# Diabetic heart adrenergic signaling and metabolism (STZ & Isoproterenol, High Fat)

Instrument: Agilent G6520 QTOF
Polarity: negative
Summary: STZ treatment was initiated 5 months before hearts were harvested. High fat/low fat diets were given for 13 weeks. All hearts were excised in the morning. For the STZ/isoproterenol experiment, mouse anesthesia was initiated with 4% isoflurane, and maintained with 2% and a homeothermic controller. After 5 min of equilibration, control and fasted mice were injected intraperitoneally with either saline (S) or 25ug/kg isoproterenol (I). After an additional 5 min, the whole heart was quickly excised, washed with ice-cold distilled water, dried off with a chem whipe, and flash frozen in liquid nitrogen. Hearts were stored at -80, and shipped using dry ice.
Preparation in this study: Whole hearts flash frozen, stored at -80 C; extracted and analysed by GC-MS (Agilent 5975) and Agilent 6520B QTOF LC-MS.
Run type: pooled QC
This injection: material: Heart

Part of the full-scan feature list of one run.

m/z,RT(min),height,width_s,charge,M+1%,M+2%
292.044,9.23,7.2e4,22,1,11,6
178.008,9.23,1.8e4,12,-,-,-
628.145,9.23,5.3e3,39,-,-,-
314.026,9.24,9.1e3,26,1,15,10
109.034,9.24,8.2e3,30,-,-,-
496.993,9.24,6.7e3,14,-,-,-
607.082,9.24,5.3e3,16,-,-,-
181.955,9.26,1.4e4,38,-,-,-
460.090,9.28,1.6e4,19,1,20,-
174.078,9.28,1.4e4,22,-,-,-
127.043,9.29,6.0e4,27,-,-,-
350.001,9.29,1.1e4,21,1,13,38
518.047,9.29,7.2e3,18,-,-,-
145.053,9.31,5.4e5,26,1,6,1
131.074,9.31,2.0e4,23,-,-,-
342.123,9.31,5.3e3,17,1,18,-
482.072,9.33,4.8e3,21,1,20,-
978.619,9.34,4.8e3,25,-,-,-
313.098,9.36,9.0e4,17,1,14,-
128.029,9.36,2.2e4,31,-,-,-
371.055,9.36,1.4e4,18,1,14,40
539.105,9.36,7.5e3,17,-,-,-
227.053,9.38,1.5e4,25,1,11,-
481.144,9.38,1.2e4,15,-,-,-
503.126,9.38,5.6e3,17,-,-,-
203.009,9.39,3.9e4,22,1,7,32
167.034,9.41,7.6e4,26,1,8,-
335.079,9.41,1.8e4,19,1,17,-
249.033,9.41,5.9e3,21,-,-,-
357.061,9.43,9.2e3,20,1,17,-
393.036,9.43,5.7e3,19,-,-,-
568.245,9.48,1.3e4,17,1,32,17
224.990,9.48,9.6e3,23,1,8,-
207.029,9.49,1.1e4,26,-,-,-
124.989,9.49,1.1e4,12,-,-,-
330.952,9.58,4.7e3,24,-,-,-
892.576,9.68,1.3e4,97,-,-,-
141.008,9.69,1.6e4,53,1,7,-
188.929,9.74,1.2e4,24,-,-,-
228.920,9.74,4.8e3,25,-,-,-
122.960,9.78,8.5e3,30,-,-,-
893.579,9.78,7.1e3,221,-,-,-
246.885,9.79,5.8e3,28,-,-,-
59.010,9.84,6.0e3,48,-,-,-
104.029,9.89,7.9e3,22,-,-,-
176.034,9.97,5.0e3,26,-,-,-
325.093,10.02,6.7e3,29,-,-,-
909.519,10.06,1.4e4,35,1,55,21
131.038,10.07,1.3e4,26,1,7,5
154.053,10.19,4.5e4,33,1,9,-
212.010,10.21,5.3e3,31,-,-,-
270.785,10.34,6.1e3,19,-,-,-
868.534,10.37,1.8e4,31,1,56,-
268.788,10.37,9.3e3,19,-,-,-
92.922,10.39,7.8e3,31,-,-,-
699.451,10.39,6.4e3,22,1,53,-
266.791,10.41,6.3e3,19,-,-,-
94.919,10.41,5.1e3,29,-,-,-
145.045,10.42,3.6e4,10,1,7,2
870.533,10.42,8.4e3,32,-,-,-
300.025,10.44,1.1e4,9,-,-,-
188.929,10.54,7.5e3,42,-,-,-
192.998,10.59,5.5e3,17,-,-,-
246.886,10.59,5.3e3,36,-,-,-
171.017,10.65,7.8e3,15,-,-,-
223.008,10.65,7.0e3,12,-,-,-
89.019,10.65,6.2e3,14,-,-,-
293.020,10.65,5.2e3,11,-,-,-
187.032,10.67,1.1e6,17,1,7,2
186.036,10.67,2.7e5,17,-,-,-
1009.994,10.67,3.6e4,13,1,25,-
114.017,10.67,2.1e4,16,-,-,-
110.999,10.67,8.4e3,16,-,-,-
108.984,10.67,7.6e3,15,1,5,-
115.014,10.69,8.5e4,17,-,-,-
221.000,10.69,1.3e4,16,1,13,-
922.587,10.69,8.1e3,14,1,62,21
148.975,10.69,6.4e3,15,-,-,-
146.974,10.69,5.9e3,14,-,-,-
87.003,10.69,5.1e3,14,-,-,-
181.040,10.74,5.3e3,10,1,15,-
103.033,10.74,5.1e3,9,1,10,-
201.046,10.77,3.4e4,4,1,10,-
200.051,10.77,7.4e3,7,-,-,-
287.045,10.80,7.3e3,6,1,14,-
189.030,10.84,2.3e4,7,1,9,-
122.960,10.85,6.8e3,63,-,-,-
965.969,10.87,6.8e3,9,1,22,-
316.106,10.94,6.1e3,11,-,-,-
321.067,10.95,4.9e3,12,-,-,-
218.092,10.97,3.7e5,10,1,10,2
146.073,10.97,2.1e4,10,1,8,-
322.063,10.97,2.1e4,12,1,17,7
445.182,10.97,1.8e4,8,1,21,6
276.048,10.97,8.0e3,11,1,14,35
254.067,10.97,7.6e3,10,-,-,-
549.153,10.97,7.5e3,9,1,26,8
438.155,10.97,7.4e3,12,1,29,11
240.074,10.97,6.6e3,11,1,12,-
452.159,10.97,6.0e3,12,1,38,11
437.190,10.97,5.6e3,5,-,-,-
244.088,10.97,4.6e3,11,1,20,-
226.078,10.99,6.7e3,10,1,16,-
88.034,10.99,5.8e3,12,-,-,-
309.098,11.07,3.6e4,10,1,13,7
150.008,11.13,5.6e3,10,-,-,-
128.027,11.15,6.0e4,10,1,6,-
894.564,11.15,6.2e3,122,1,52,-
762.480,11.32,1.4e4,264,-,-,-
469.082,11.32,5.8e3,36,1,20,8
788.495,11.38,7.5e3,261,-,-,-
131.074,11.47,5.1e3,24,-,-,-
103.033,11.47,4.8e3,11,-,-,-
173.094,11.48,1.5e4,26,-,-,-
217.071,11.48,1.4e4,11,-,-,-
885.518,11.55,2.6e4,161,-,-,-
886.521,11.62,1.4e4,163,-,-,-
763.483,11.67,6.8e3,263,-,-,-
108.013,11.80,8.9e3,15,-,-,-
151.017,11.81,1.7e5,14,1,7,1
225.087,11.81,1.5e4,17,1,12,-
135.021,12.18,6.5e4,10,1,6,1
279.039,12.18,7.4e3,7,1,13,-
381.068,12.18,6.3e3,9,1,15,-
245.031,12.38,2.1e4,9,1,9,-
59.010,12.41,8.6e3,113,-,-,-
286.046,12.51,3.1e4,10,1,13,7
166.008,12.51,9.8e3,10,-,-,-
145.089,12.54,1.6e4,29,-,-,-
236.849,12.86,1.2e4,89,-,-,-
220.875,12.93,9.8e3,100,-,-,-
154.910,12.94,5.5e3,76,-,-,-
324.079,13.26,6.5e3,12,1,18,-
167.012,13.74,1.8e4,10,1,9,-
169.976,13.89,3.5e4,9,1,6,8
154.003,13.89,1.6e4,9,1,6,-
378.922,13.89,7.2e3,6,1,15,23
362.947,13.90,7.1e3,10,-,-,-
324.992,13.90,5.7e3,8,-,-,-
88.035,13.90,4.8e3,9,-,-,-
132.022,13.92,2.6e5,10,1,5,1
303.010,13.92,3.3e4,7,1,9,9
114.996,13.92,1.6e4,11,-,-,-
287.036,13.92,1.4e4,7,1,12,-
340.965,13.92,7.7e3,8,1,13,23
114.012,13.92,7.0e3,10,-,-,-
71.009,13.92,4.6e3,10,-,-,-
339.007,13.95,8.9e3,9,1,12,-
392.938,13.95,8.5e3,5,-,-,-
376.961,13.95,8.1e3,9,1,11,-
317.025,13.97,3.7e4,8,1,11,10
301.051,13.97,1.6e4,8,1,12,-
354.980,13.97,1.3e4,6,1,12,16
146.037,14.04,5.8e5,11,1,6,1
128.027,14.04,8.0e4,11,1,7,-
331.040,14.04,7.0e4,8,1,12,10
102.049,14.04,6.9e4,11,1,7,1
183.991,14.04,5.3e4,13,1,7,8
315.066,14.04,2.7e4,8,1,13,-
368.995,14.04,2.6e4,10,1,13,18
353.021,14.04,1.8e4,10,1,14,-
406.950,14.04,1.5e4,9,1,13,24
375.003,14.04,5.3e3,10,1,17,-
168.018,14.05,2.5e4,13,1,8,-
390.976,14.05,1.5e4,10,1,14,-
257.921,14.10,5.0e3,14,-,-,-
239.956,14.12,5.0e3,15,-,-,-
236.849,14.22,6.6e3,49,-,-,-
220.875,14.24,6.6e3,69,-,-,-
138.933,14.27,4.6e3,132,-,-,-
428.009,14.37,5.4e3,10,1,20,-
540.033,14.40,3.2e4,10,1,20,5
577.988,14.40,7.0e3,11,1,22,14
154.907,14.43,4.6e3,45,-,-,-
239.022,15.01,6.3e3,9,1,12,-
445.034,15.35,1.7e4,12,1,14,4
307.064,15.60,9.4e3,26,-,-,-
328.043,15.61,5.4e3,31,-,-,-
168.033,15.63,5.3e3,22,-,-,-
306.062,15.64,6.7e4,28,-,-,-
344.016,15.66,7.4e3,27,-,-,-
140.003,16.23,1.1e4,13,1,9,-
154.937,18.12,5.8e3,306,-,-,-
425.062,18.17,8.6e3,13,1,17,15
318.062,18.38,1.6e4,21,-,-,-
286.898,18.45,7.3e3,105,-,-,-
208.923,18.45,5.3e3,115,-,-,-
232.912,18.46,2.0e4,120,-,-,-
224.011,18.55,3.7e4,9,1,9,6
123.999,18.55,1.3e4,9,1,6,5
188.045,18.65,5.6e3,8,-,-,-
613.116,18.68,6.8e3,10,1,29,-
174.030,18.75,5.4e4,8,-,-,-
130.043,18.75,1.3e4,8,1,6,-
606.049,18.80,2.8e4,10,1,23,6
399.081,18.86,2.5e4,9,1,19,8
147.021,18.86,2.3e4,6,1,7,2
129.011,18.86,7.4e3,7,-,-,-
187.087,18.93,7.6e3,8,1,10,-
117.011,18.93,7.4e3,8,-,-,-
135.020,18.96,1.5e4,11,-,-,-
274.011,18.98,1.9e4,9,-,-,-
137.019,18.98,1.4e4,15,-,-,-
314.950,18.98,8.1e3,25,1,22,-
308.977,18.98,6.7e3,10,-,-,-
133.006,18.99,2.1e5,15,1,4,-
275.008,18.99,7.7e4,9,1,11,3
114.996,18.99,7.4e4,16,1,5,-
71.009,18.99,1.8e4,14,-,-,-
236.975,18.99,1.3e4,22,1,13,11
279.021,18.99,9.1e3,9,1,8,-
582.038,19.18,4.8e3,9,1,18,-
560.057,19.19,3.6e4,10,1,19,5
229.000,19.28,8.4e4,9,1,6,-
96.963,19.28,2.0e4,10,-,-,-
459.011,19.28,1.7e4,7,1,15,6
138.971,19.28,1.3e4,13,1,3,-
384.950,19.28,1.1e4,9,1,17,-
270.953,19.29,7.7e3,8,1,14,-
306.974,19.29,6.3e3,10,-,-,-
401.008,19.31,2.1e4,8,1,11,-
212.951,19.33,5.9e3,11,-,-,-
170.996,19.34,9.7e4,9,1,4,-
343.004,19.34,1.5e4,7,1,8,-
326.946,19.36,1.6e4,10,1,17,-
248.970,19.36,5.1e3,11,1,10,-
192.977,19.36,4.8e3,10,-,-,-
784.120,19.39,3.7e4,13,1,34,9
265.029,19.41,1.5e4,9,-,-,-
357.073,19.43,3.0e4,28,-,-,-
289.019,19.43,9.6e3,10,1,9,-
259.009,19.46,7.0e4,11,1,7,3
489.021,19.46,5.9e3,8,1,14,-
210.990,19.48,6.9e3,9,-,-,-
382.084,19.52,6.2e4,10,1,17,4
309.087,19.54,8.4e3,9,-,-,-
709.085,19.64,6.7e3,8,1,24,-
322.030,19.64,6.1e3,10,-,-,-
611.122,19.69,1.8e5,11,1,25,14
323.014,19.69,3.7e4,9,1,12,3
306.061,19.69,1.2e4,16,1,14,9
304.047,19.69,7.7e3,11,-,-,-
633.102,19.71,2.0e4,12,1,32,16
649.075,19.71,9.3e3,12,1,29,21
305.054,19.72,1.3e4,12,2,30,-
288.934,19.77,8.0e3,7,-,-,-
286.898,19.84,6.5e3,13,-,-,-
232.913,19.86,1.9e4,13,-,-,-
172.948,19.86,9.0e3,266,-,-,-
383.994,20.01,8.6e3,13,1,13,13
361.059,20.02,2.2e4,14,-,-,-
368.022,20.02,2.0e4,13,-,-,-
501.990,20.02,1.8e4,11,1,26,-
403.997,20.02,9.7e3,12,1,18,105
210.990,20.02,4.8e3,14,1,10,-
346.041,20.04,5.7e5,13,1,12,2
134.039,20.04,7.9e3,14,1,11,-
708.112,20.04,6.5e3,11,1,15,-
693.094,20.06,7.5e4,10,1,25,6
424.015,20.06,1.9e4,12,1,20,-
715.075,20.06,1.3e4,11,1,27,-
579.969,20.06,5.4e3,11,1,27,-
731.049,20.06,5.0e3,12,1,28,-
558.043,20.11,2.0e4,20,1,20,-
465.995,20.11,1.3e4,7,1,15,-
503.978,20.11,7.7e3,5,-,-,-
481.970,20.11,4.9e3,7,1,15,-
444.014,20.12,4.9e4,6,1,14,-
563.965,20.12,5.7e3,8,1,19,-
112.930,20.15,3.1e4,8,-,-,-
216.917,20.22,1.4e4,35,-,-,-
194.935,20.25,4.6e3,25,-,-,-
236.891,20.30,1.5e4,39,-,-,-
176.927,20.30,9.8e3,34,-,-,-
198.908,20.32,8.6e3,36,-,-,-
78.954,20.32,4.6e3,49,-,-,-
254.901,20.35,9.3e3,38,-,-,-
174.937,20.37,1.3e4,52,-,-,-
296.857,20.39,7.0e3,37,-,-,-
334.863,20.40,6.0e3,30,-,-,-
314.873,20.45,9.4e3,42,-,-,-
234.902,20.82,1.6e4,38,-,-,-
312.876,20.82,1.0e4,25,1,18,-
294.867,20.83,6.4e3,26,-,-,-
252.911,20.83,5.9e3,34,-,-,-
306.062,21.00,6.5e3,36,1,17,10
232.912,21.27,2.4e4,24,-,-,-
286.898,21.27,7.2e3,24,1,18,53
208.923,21.27,4.8e3,24,-,-,-
384.015,21.38,5.8e3,9,-,-,-
272.870,21.40,1.2e4,8,-,-,-
362.035,21.42,5.7e4,8,1,14,3
194.895,21.42,2.2e4,8,1,19,12
134.886,21.42,5.7e3,9,-,-,-
176.886,21.42,4.9e3,8,-,-,-
710.071,21.43,9.5e3,9,1,26,-
580.949,21.53,5.3e3,19,-,-,-
717.042,21.55,1.8e4,22,1,28,-
135.023,21.55,8.3e3,26,1,11,-
1043.097,21.55,7.4e3,18,1,42,15
444.993,21.55,5.4e3,25,1,19,-
424.999,21.56,2.2e4,20,1,22,-
733.015,21.56,5.6e3,23,1,33,18
347.025,21.58,6.2e5,26,1,12,2
695.061,21.58,8.7e4,21,1,25,7
384.978,21.58,1.3e4,29,-,-,-
406.986,21.58,1.3e4,23,-,-,-
562.939,21.58,6.3e3,17,1,25,19
369.005,21.60,3.8e4,28,-,-,-
502.974,21.60,2.2e4,18,1,24,-
210.990,21.60,5.7e3,27,-,-,-
404.981,21.61,6.3e3,29,-,-,-
370.008,21.70,5.5e3,29,1,23,9
446.947,21.75,2.1e4,10,1,24,10
134.886,21.76,1.8e4,9,1,10,37
176.885,21.76,1.1e4,12,-,-,-
195.895,21.76,9.6e3,12,-,-,-
116.921,21.76,8.8e3,11,-,-,-
196.894,21.76,4.8e3,12,1,13,-
194.895,21.78,5.4e4,12,-,-,-
272.870,21.78,2.8e4,12,1,21,14
350.844,21.80,6.2e3,13,1,28,22
289.054,21.93,6.4e4,8,1,12,3
271.044,21.93,5.2e4,9,1,14,3
405.056,21.93,7.6e3,8,1,13,-
336.002,21.95,6.5e3,11,-,-,-
330.559,21.96,6.5e3,9,2,29,-
298.056,21.98,1.3e5,8,1,10,2
662.132,21.98,1.9e4,9,1,29,17
358.020,21.98,8.8e3,8,1,17,-
320.036,21.98,6.0e3,8,-,-,-
435.994,22.00,5.0e3,8,1,21,-
286.898,22.09,5.9e3,16,-,-,-
232.912,22.13,1.8e4,20,-,-,-
205.024,22.16,1.2e4,9,1,10,-
129.011,22.31,7.4e3,18,1,9,-
374.953,22.31,4.8e3,21,-,-,-
191.009,22.33,1.9e5,18,-,-,-
111.001,22.33,4.1e4,18,1,6,-
294.979,22.33,3.2e4,20,1,13,8
293.983,22.33,7.4e3,20,-,-,-
372.954,22.34,3.7e4,22,-,-,-
197.029,22.34,1.8e4,18,-,-,-
192.012,22.38,1.3e4,19,-,-,-
371.958,22.38,9.3e3,23,-,-,-
373.956,22.39,7.7e3,21,-,-,-
450.929,22.39,5.9e3,24,1,29,17
172.996,22.39,5.7e3,16,-,-,-
742.040,22.44,6.1e3,10,1,27,10
447.985,23.99,8.9e3,14,1,17,-
426.004,24.00,8.2e4,12,1,13,3
338.973,24.20,9.3e3,12,1,9,5
308.493,24.68,1.3e4,15,2,35,-
462.048,24.70,1.0e5,13,1,18,4
230.518,24.70,3.0e4,15,2,20,-
484.028,24.70,1.4e4,12,1,18,6
522.011,24.70,5.8e3,11,1,23,10
208.524,24.70,5.7e3,13,2,26,-
260.500,24.71,7.6e3,13,2,22,-
134.039,24.71,5.5e3,14,1,10,-
292.877,24.75,5.9e3,145,-,-,-
154.938,25.71,1.1e4,330,-,-,-
172.948,25.76,1.6e4,328,-,-,-
258.908,26.12,7.1e3,330,-,-,-
336.883,26.17,5.6e3,245,-,-,-
426.004,26.21,1.7e4,11,1,14,4
232.912,26.62,2.4e4,276,-,-,-
286.898,26.62,8.6e3,139,-,-,-
208.923,26.67,5.7e3,147,1,13,46
565.251,26.84,5.1e3,15,1,31,-
211.068,26.85,3.2e4,11,1,16,5
93.028,26.85,2.2e4,11,1,7,-
325.019,26.85,8.8e3,12,1,24,39
289.044,26.85,7.9e3,13,1,23,14
59.010,26.87,1.0e4,11,-,-,-
271.088,26.87,1.0e4,10,1,19,-
591.270,26.90,6.2e3,17,1,38,-
637.306,27.00,1.2e4,10,1,36,15
248.961,27.02,4.8e3,40,-,-,-
567.265,27.04,5.3e3,10,1,29,12
285.085,27.05,1.3e4,12,1,27,-
593.280,27.10,8.0e3,12,1,36,-
643.295,27.14,9.3e3,12,1,41,20
617.281,27.14,6.7e3,13,1,37,-
619.294,27.20,2.4e4,13,1,35,-
265.135,27.20,9.6e3,9,1,16,6
519.089,27.27,1.2e4,23,1,42,55
421.208,27.30,1.4e4,9,1,22,10
465.110,27.30,9.9e3,13,1,38,18
279.219,27.32,1.6e4,17,1,20,-
293.165,27.32,5.1e3,9,1,16,-
405.138,27.42,6.4e4,15,1,30,12
465.133,27.42,6.1e3,4,-,-,-
441.114,27.43,8.2e4,15,1,31,46
255.220,27.43,2.3e4,13,1,21,3
281.235,27.47,1.2e4,26,-,-,-
595.295,27.48,4.6e3,15,1,34,-
621.309,27.55,3.0e4,15,1,35,12
283.250,27.72,1.2e4,15,1,21,3
515.130,27.80,6.6e3,18,1,46,53
